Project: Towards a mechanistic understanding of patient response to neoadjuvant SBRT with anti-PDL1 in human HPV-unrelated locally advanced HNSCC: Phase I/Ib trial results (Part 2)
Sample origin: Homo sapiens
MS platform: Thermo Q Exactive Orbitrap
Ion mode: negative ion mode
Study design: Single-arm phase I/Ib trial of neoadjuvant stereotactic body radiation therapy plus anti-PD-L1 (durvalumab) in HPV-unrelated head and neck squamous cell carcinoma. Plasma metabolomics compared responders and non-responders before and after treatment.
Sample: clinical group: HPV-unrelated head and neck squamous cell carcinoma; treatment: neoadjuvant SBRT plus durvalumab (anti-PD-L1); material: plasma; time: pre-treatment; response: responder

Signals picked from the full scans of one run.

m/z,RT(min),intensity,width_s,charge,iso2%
201.052,3.42,8.1e4,47,-,-
173.057,3.42,7.6e4,35,-,-
204.052,3.42,7.6e4,47,-,-
115.029,3.42,7.4e4,46,-,-
248.069,3.42,7.2e4,36,-,-
252.064,3.42,7.0e4,44,-,-
187.025,3.42,7.0e4,25,-,-
84.008,3.42,6.9e4,44,-,-
125.034,3.42,6.6e4,40,-,-
226.084,3.42,6.5e4,21,-,-
215.032,3.42,6.4e4,47,-,-
229.047,3.42,5.9e4,47,-,-
158.071,3.42,5.9e4,48,-,-
264.100,3.42,5.9e4,15,-,-
199.062,3.42,5.8e4,35,-,-
266.116,3.42,5.6e4,17,-,-
173.065,3.42,5.5e4,39,-,-
201.041,3.42,5.3e4,36,-,-
139.025,3.42,5.1e4,36,-,-
254.079,3.42,4.9e4,36,-,-
85.003,3.42,4.7e4,17,-,-
149.034,3.42,4.6e4,13,-,-
137.022,3.42,4.3e4,35,-,-
165.077,3.42,4.2e4,48,-,-
253.809,3.42,4.0e4,19,-,-
279.111,3.42,3.8e4,29,-,-
230.068,3.42,3.7e4,18,-,-
226.036,3.42,3.7e4,44,-,-
188.045,3.42,3.3e4,22,-,-
217.047,3.42,3.2e4,15,-,-
254.116,3.42,3.0e4,6,-,-
157.027,3.42,2.8e4,6,-,-
108.032,3.42,2.7e4,8,-,-
124.027,3.42,2.7e4,19,-,-
191.093,3.42,2.6e4,5,-,-
228.064,3.42,2.5e4,5,-,-
125.054,3.42,2.4e4,13,-,-
227.068,3.43,1.4e5,45,-,-
189.077,3.43,7.6e4,48,-,-
238.048,3.43,7.1e4,42,-,-
229.084,3.43,5.5e4,29,-,-
226.073,3.43,5.1e4,36,-,-
226.048,3.43,4.2e4,44,-,-
196.038,3.43,3.5e4,43,-,-
367.261,3.43,3.5e4,15,-,-
127.016,3.43,3.3e4,6,-,-
148.070,3.43,3.2e4,46,-,-
236.057,3.43,2.3e4,7,-,-
191.020,3.43,2.2e4,5,-,-
254.043,3.43,2.0e4,4,-,-
840.576,3.43,2.7e4,11,-,-
84.027,3.45,8.1e4,37,-,-
151.061,3.45,3.0e4,50,-,-
198.053,3.45,4.1e4,32,-,-
228.089,3.45,3.9e4,21,-,-
168.019,3.45,2.8e4,19,-,-
190.036,3.46,1.5e5,47,-,-
211.037,3.46,1.0e5,47,-,-
120.043,3.46,7.4e4,47,-,-
188.020,3.46,6.9e4,47,-,-
165.004,3.46,5.6e4,34,-,-
195.054,3.46,4.4e4,35,-,-
92.032,3.46,4.1e4,37,-,-
162.017,3.46,3.3e4,44,-,-
189.028,3.46,3.3e4,46,-,-
94.028,3.46,3.1e4,31,-,-
277.095,3.46,3.0e4,30,-,-
170.058,3.46,3.0e4,9,-,-
273.064,3.46,2.6e4,3,-,-
147.049,3.46,2.1e4,6,-,-
158.054,3.46,8.9e4,46,-,-
177.077,3.46,7.4e4,56,-,-
240.064,3.46,5.1e4,44,-,-
158.911,3.46,2.3e4,10,-,-
133.027,3.47,7.9e4,45,-,-
110.023,3.47,2.7e4,6,-,-
105.008,3.48,5.9e4,45,-,-
203.068,3.48,2.8e4,9,-,-
276.064,3.48,2.8e4,3,-,-
114.018,3.48,2.6e4,6,-,-
265.148,3.48,2.4e4,5,-,-
268.059,3.48,2.0e4,3,-,-
212.076,3.48,1.9e4,3,-,-
96.055,3.48,9.8e4,53,-,-
247.048,3.49,3.3e4,16,-,-
255.100,3.49,2.5e4,7,-,-
103.029,3.49,2.5e4,4,-,-
175.036,3.49,2.4e4,3,-,-
583.256,3.50,9.1e4,2,-,-
171.050,3.50,8.3e4,46,-,-
137.034,3.50,6.6e4,40,-,-
170.022,3.50,5.5e4,35,-,-
173.009,3.50,4.4e4,47,-,-
161.033,3.50,3.9e4,45,-,-
146.022,3.50,1.6e5,46,-,-
111.019,3.50,1.5e5,46,-,-
114.008,3.50,1.4e5,21,-,-
98.035,3.50,1.1e5,46,-,-
106.016,3.50,8.8e4,34,-,-
158.059,3.50,7.5e4,44,-,-
148.038,3.50,7.4e4,49,-,-
227.104,3.50,7.3e4,26,-,-
126.030,3.50,5.7e4,47,-,-
159.049,3.50,5.0e4,34,-,-
175.044,3.50,4.9e4,37,-,-
241.048,3.50,4.8e4,44,-,-
243.063,3.50,4.4e4,29,-,-
253.084,3.50,4.3e4,24,-,-
187.045,3.50,3.9e4,36,-,-
147.006,3.50,3.8e4,33,-,-
185.070,3.50,3.6e4,48,-,-
91.005,3.50,3.6e4,28,-,-
109.027,3.50,3.3e4,8,-,-
137.009,3.50,3.1e4,4,-,-
291.111,3.50,3.0e4,7,-,-
205.026,3.50,3.0e4,8,-,-
180.018,3.50,3.0e4,11,-,-
176.093,3.50,2.8e4,2,-,-
237.064,3.50,2.8e4,4,-,-
186.030,3.50,2.5e4,10,-,-
168.056,3.50,2.2e4,3,-,-
193.051,3.52,2.0e4,3,-,-
185.057,3.53,1.6e5,48,-,-
187.049,3.53,6.3e4,46,-,-
188.045,3.53,3.1e4,5,-,-
173.029,3.53,2.7e4,6,-,-
277.059,3.53,2.7e4,4,-,-
197.070,3.53,2.3e4,7,-,-
175.049,3.55,2.5e4,9,-,-
191.093,3.57,2.1e4,3,-,-
169.026,3.57,9.3e4,45,-,-
509.361,3.58,6.1e4,10,-,-
243.100,3.58,3.6e4,46,-,-
792.532,3.58,3.5e4,13,-,-
818.588,3.58,3.0e4,2,-,-
199.081,3.59,2.7e4,8,-,-
221.046,3.59,2.7e4,6,-,-
127.016,3.60,3.2e4,8,-,-
174.049,3.60,3.0e4,4,-,-
236.057,3.60,2.4e4,5,-,-
268.059,3.60,2.3e4,5,-,-
173.070,3.60,2.6e4,13,-,-
104.000,3.60,2.0e4,5,-,-
158.010,3.62,1.7e5,44,-,-
183.030,3.62,1.6e5,35,-,-
160.062,3.62,1.6e5,50,-,-
194.046,3.62,1.5e5,36,-,-
171.041,3.62,1.4e5,45,-,-
210.078,3.62,1.2e5,47,-,-
196.026,3.62,9.1e4,47,-,-
158.022,3.62,7.6e4,36,-,-
224.057,3.62,7.3e4,35,-,-
216.052,3.62,6.7e4,45,-,-
219.042,3.62,6.3e4,35,-,-
156.019,3.62,6.1e4,35,-,-
140.012,3.62,5.2e4,29,-,-
232.037,3.62,3.5e4,43,-,-
193.039,3.62,3.4e4,21,-,-
133.003,3.62,2.9e4,35,-,-
255.063,3.62,2.6e4,9,-,-
137.009,3.62,2.6e4,9,-,-
203.068,3.62,2.4e4,7,-,-
172.014,3.62,2.3e4,5,-,-
182.034,3.62,3.4e4,13,-,-
185.010,3.62,3.0e4,36,-,-
198.061,3.62,2.8e4,15,-,-
134.018,3.62,2.8e4,8,-,-
193.051,3.62,2.8e4,6,-,-
278.079,3.62,2.6e4,9,-,-
265.096,3.62,2.3e4,6,-,-
145.038,3.63,8.8e4,43,-,-
171.054,3.63,7.0e4,42,-,-
180.040,3.64,5.2e4,46,-,-
91.005,3.64,2.6e4,8,-,-
250.048,3.64,4.1e4,47,-,-
279.075,3.64,2.9e4,15,-,-
174.053,3.64,2.7e4,10,-,-
189.060,3.64,2.4e4,14,-,-
223.073,3.65,1.7e5,45,-,-
154.027,3.65,1.6e5,30,-,-
221.057,3.65,1.5e5,44,-,-
222.053,3.65,1.1e5,42,-,-
185.082,3.65,1.0e5,48,-,-
185.033,3.65,9.1e4,35,-,-
168.043,3.65,8.3e4,29,-,-
234.053,3.65,7.9e4,36,-,-
172.051,3.65,6.2e4,48,-,-
118.023,3.65,5.9e4,47,-,-
222.078,3.65,5.6e4,36,-,-
216.088,3.65,5.5e4,47,-,-
228.052,3.65,4.9e4,29,-,-
220.062,3.65,4.3e4,40,-,-
201.077,3.65,3.9e4,12,-,-
249.089,3.65,3.9e4,37,-,-
210.065,3.65,3.8e4,40,-,-
263.080,3.65,3.8e4,36,-,-
143.024,3.65,3.6e4,45,-,-
249.064,3.65,3.5e4,42,-,-
217.047,3.65,3.2e4,9,-,-
194.021,3.65,3.2e4,6,-,-
188.033,3.65,3.2e4,46,-,-
239.077,3.65,2.5e4,4,-,-
181.015,3.65,2.2e4,4,-,-
208.050,3.66,4.2e4,36,-,-
260.069,3.66,4.0e4,35,-,-
143.048,3.66,3.8e4,42,-,-
157.027,3.66,3.3e4,8,-,-
186.053,3.66,3.2e4,25,-,-
226.061,3.66,2.4e4,2,-,-
104.011,3.67,1.0e5,34,-,-
93.027,3.67,7.8e4,36,-,-
109.998,3.67,7.4e4,34,-,-
148.001,3.67,4.5e4,36,-,-
135.042,3.67,4.2e4,39,-,-
227.032,3.67,3.4e4,43,-,-
92.013,3.67,3.2e4,23,-,-
174.005,3.67,2.9e4,11,-,-
289.095,3.67,2.4e4,7,-,-
212.076,3.67,2.3e4,4,-,-
207.042,3.68,1.7e5,36,-,-
150.066,3.68,1.0e5,57,-,-
224.068,3.68,9.4e4,45,-,-
195.067,3.68,4.9e4,36,-,-
262.084,3.68,4.7e4,46,-,-
199.049,3.68,4.7e4,36,-,-
185.065,3.68,4.5e4,30,-,-
204.088,3.68,4.2e4,11,-,-
264.064,3.68,4.2e4,36,-,-
153.020,3.68,4.0e4,36,-,-
174.049,3.68,3.5e4,4,-,-
147.043,3.68,3.4e4,46,-,-
96.031,3.68,3.3e4,34,-,-
157.027,3.68,3.1e4,6,-,-
251.080,3.68,2.9e4,3,-,-
94.028,3.68,2.4e4,5,-,-
124.998,3.68,2.4e4,4,-,-
214.048,3.68,2.3e4,3,-,-
278.116,3.69,3.4e4,16,-,-
291.111,3.69,3.0e4,11,-,-
215.104,3.69,2.7e4,8,-,-
170.071,3.69,2.2e4,6,-,-
192.052,3.69,2.1e4,6,-,-
121.059,3.69,5.1e4,40,-,-
213.041,3.69,3.0e4,8,-,-
176.093,3.69,2.7e4,8,-,-
103.029,3.69,2.2e4,5,-,-
228.064,3.69,2.2e4,5,-,-
109.027,3.70,2.5e4,4,-,-
129.045,3.71,2.6e4,4,-,-
162.054,3.71,2.1e4,3,-,-
254.116,3.71,1.7e4,2,-,-
567.536,3.72,5.2e4,2,-,-
613.559,3.72,3.9e4,2,-,-
379.252,3.72,9.6e4,3,-,-
329.270,3.72,6.3e4,3,-,-
554.302,3.76,1.3e5,2,1,31
792.532,3.76,4.2e4,3,-,-
636.262,3.76,3.4e4,2,-,-
135.944,3.76,1.4e4,2,-,-
519.391,3.77,1.8e5,2,-,-
88.003,3.77,1.7e5,3,-,-
309.280,3.77,1.1e5,3,1,-
826.561,3.77,1.0e5,2,1,-
351.203,3.77,1.0e5,2,-,-
116.034,3.77,6.0e4,2,-,-
365.218,3.77,4.9e4,3,-,-
305.198,3.77,4.0e4,2,-,-
156.000,3.77,3.3e4,13,-,-
130.956,3.77,3.0e4,2,-,-
232.924,3.77,3.0e4,3,-,-
775.597,3.77,2.9e4,2,-,-
504.308,3.77,2.9e4,2,-,-
814.561,3.77,2.7e4,2,-,-
449.295,3.77,2.2e4,2,-,-
742.538,3.77,2.1e4,3,-,-
142.974,3.77,1.7e5,2,-,-
144.922,3.77,1.6e5,2,-,-
102.955,3.77,1.6e5,2,-,-
552.331,3.77,1.4e5,2,1,-
747.567,3.77,1.4e5,2,1,-
868.608,3.77,1.1e5,2,1,-
830.592,3.77,9.8e4,2,1,26
134.046,3.77,9.7e4,2,-,-
79.029,3.77,9.5e4,20,-,-
285.083,3.77,9.5e4,4,-,-
759.566,3.77,9.1e4,2,1,-
554.347,3.77,8.6e4,4,1,-
478.294,3.77,8.6e4,2,-,-
115.002,3.77,8.5e4,2,-,-
208.934,3.77,7.7e4,2,-,-
103.039,3.77,7.6e4,27,-,-
156.944,3.77,7.6e4,2,-,-
828.576,3.77,7.5e4,2,1,-
538.315,3.77,7.3e4,2,-,-
137.034,3.77,7.2e4,2,-,-
288.778,3.77,6.6e4,2,-,-
452.278,3.77,6.5e4,2,-,-
871.691,3.77,6.5e4,2,1,-
582.378,3.77,6.4e4,3,1,-
790.562,3.77,6.3e4,2,-,-
128.958,3.77,6.2e4,2,-,-
84.008,3.77,6.0e4,2,-,-
854.592,3.77,5.4e4,2,1,-
646.334,3.77,4.8e4,2,-,-
341.999,3.77,4.8e4,3,-,-
885.551,3.77,4.7e4,2,-,-
275.055,3.77,4.6e4,4,-,-
568.362,3.77,4.6e4,2,-,-
787.598,3.77,4.4e4,2,-,-
866.592,3.77,4.2e4,2,-,-
789.613,3.77,4.1e4,2,-,-
132.867,3.77,4.1e4,2,-,-
476.278,3.77,4.1e4,2,-,-
602.347,3.77,4.1e4,2,-,-
145.061,3.77,3.9e4,4,-,-
864.575,3.77,3.8e4,2,1,-
869.675,3.77,3.7e4,2,1,-
480.310,3.77,3.6e4,2,-,-
140.045,3.77,3.4e4,2,-,-
733.551,3.77,3.3e4,2,-,-
745.551,3.77,3.3e4,3,1,-
182.031,3.77,3.2e4,2,-,-
857.675,3.77,3.0e4,2,-,-
281.249,3.77,3.0e4,8,-,-
102.018,3.77,3.0e4,4,-,-
500.278,3.77,3.0e4,3,-,-
843.658,3.77,2.7e4,2,-,-
221.081,3.77,2.7e4,3,-,-
776.545,3.77,2.4e4,2,-,-
861.551,3.77,2.3e4,2,-,-
130.943,3.77,2.2e4,2,-,-
151.039,3.77,2.0e4,12,-,-
231.087,3.77,1.6e4,3,-,-
217.003,3.78,1.7e5,2,-,-
234.975,3.78,1.6e5,2,-,-
108.055,3.78,1.5e5,3,-,-
160.934,3.78,1.5e5,2,-,-
100.003,3.78,1.4e5,2,-,-
150.066,3.78,1.4e5,4,-,-
123.901,3.78,1.3e5,2,-,-
160.910,3.78,1.3e5,2,-,-
215.104,3.78,1.2e5,2,-,-
149.082,3.78,1.2e5,2,-,-
165.018,3.78,1.2e5,2,-,-
177.077,3.78,1.0e5,2,-,-
235.973,3.78,9.9e4,2,-,-
211.921,3.78,9.9e4,3,-,-
131.070,3.78,9.6e4,3,-,-
201.025,3.78,9.5e4,2,-,-
202.987,3.78,9.4e4,2,-,-
210.930,3.78,8.9e4,2,-,-
133.039,3.78,8.8e4,2,-,-
215.128,3.78,8.2e4,3,-,-
201.113,3.78,8.2e4,2,-,-
192.911,3.78,8.1e4,2,-,-
188.093,3.78,8.0e4,2,-,-
253.809,3.78,7.8e4,4,-,-
99.924,3.78,7.2e4,4,-,-
189.077,3.78,7.0e4,2,-,-
142.980,3.78,6.4e4,1,-,-
295.807,3.78,6.2e4,3,-,-
135.970,3.78,6.2e4,2,-,-
248.973,3.78,6.0e4,2,-,-
240.100,3.78,5.9e4,3,-,-
183.067,3.78,5.4e4,3,-,-
243.100,3.78,4.7e4,2,-,-
187.009,3.78,4.6e4,2,-,-
175.098,3.78,4.5e4,3,-,-
137.891,3.78,4.4e4,4,-,-
191.093,3.78,4.4e4,4,-,-
125.899,3.78,4.4e4,2,-,-
203.092,3.78,4.2e4,7,-,-
201.077,3.78,4.2e4,4,-,-
540.367,3.78,4.0e4,3,-,-
151.061,3.78,3.8e4,3,-,-
205.072,3.78,3.8e4,3,-,-
164.082,3.78,3.8e4,2,-,-
176.093,3.78,3.6e4,2,-,-
218.104,3.78,3.6e4,2,-,-
215.092,3.78,3.1e4,3,-,-
180.077,3.78,3.0e4,4,-,-
193.072,3.78,3.0e4,3,-,-
122.071,3.78,2.8e4,4,-,-
231.123,3.78,2.6e4,7,-,-
217.108,3.78,2.5e4,6,-,-
219.087,3.78,2.5e4,3,-,-
138.018,3.78,2.4e4,13,-,-
231.937,3.78,2.4e4,2,-,-
229.108,3.78,2.4e4,4,-,-
526.315,3.78,1.8e4,3,-,-
257.139,3.78,1.8e4,6,-,-
253.217,3.78,1.7e4,11,-,-
161.082,3.78,1.7e5,2,-,-
146.071,3.78,1.4e5,2,-,-
148.062,3.78,1.4e5,2,-,-
144.056,3.78,1.3e5,3,-,-
73.028,3.78,1.3e5,21,-,-
162.077,3.78,1.2e5,2,-,-
172.062,3.78,1.2e5,2,-,-
96.055,3.78,1.2e5,2,-,-
